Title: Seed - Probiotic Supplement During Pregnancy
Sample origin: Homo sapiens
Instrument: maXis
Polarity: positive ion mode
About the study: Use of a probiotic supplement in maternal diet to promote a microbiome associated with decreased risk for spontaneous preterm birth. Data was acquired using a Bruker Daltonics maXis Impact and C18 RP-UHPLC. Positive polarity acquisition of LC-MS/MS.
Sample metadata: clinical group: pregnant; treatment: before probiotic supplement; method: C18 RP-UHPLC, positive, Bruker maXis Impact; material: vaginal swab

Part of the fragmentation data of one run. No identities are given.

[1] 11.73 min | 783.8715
picco 158.9627: 0.06
picco 216.9163: 0.05
picco 226.9490: 0.10
picco 265.9603: 0.05
picco 687.1257: 0.06
picco 717.5179: 0.04
picco 781.1837: 0.04
picco 782.2017: 0.05
picco 783.8748: 1.00

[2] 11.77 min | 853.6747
picco 226.9469: 0.02
picco 243.9382: 0.01
picco 355.0637: 0.01
picco 853.6774: 1.00

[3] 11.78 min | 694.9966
picco 90.9760: 0.04
picco 158.9603: 0.09
picco 226.9486: 0.13
picco 265.9607: 0.04
picco 692.4625: 0.07
picco 694.9959: 1.00

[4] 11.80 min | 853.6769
picco 226.9502: 0.01
picco 853.6774: 1.00

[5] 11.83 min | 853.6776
picco 853.6769: 1.00

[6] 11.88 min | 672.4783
picco 90.9739: 0.08
picco 129.9821: 0.05
picco 158.9628: 0.20
picco 197.9698: 0.05
picco 226.9460: 0.07
picco 672.4786: 1.00

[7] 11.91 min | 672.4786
picco 129.9873: 0.04
picco 135.0018: 0.04
picco 158.9603: 0.03
picco 216.9202: 0.02
picco 265.9615: 0.02
picco 672.4779: 1.00

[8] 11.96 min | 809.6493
picco 783.8770: 0.01
picco 809.6502: 1.00

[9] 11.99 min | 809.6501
picco 809.6498: 1.00

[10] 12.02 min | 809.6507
picco 809.6500: 1.00

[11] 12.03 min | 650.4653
picco 135.0004: 0.08
picco 158.9621: 0.05
picco 216.9237: 0.06
picco 226.9502: 0.06
picco 650.4670: 1.00

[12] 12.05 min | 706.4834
picco 216.9199: 0.02
picco 226.9492: 0.02
picco 336.9235: 0.01
picco 706.4839: 1.00

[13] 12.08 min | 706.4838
picco 158.9614: 0.01
picco 184.0742: 0.01
picco 200.9485: 0.03
picco 216.9212: 0.03
picco 226.9494: 0.07
picco 232.8943: 0.01
picco 686.8077: 0.01
picco 706.4835: 1.00
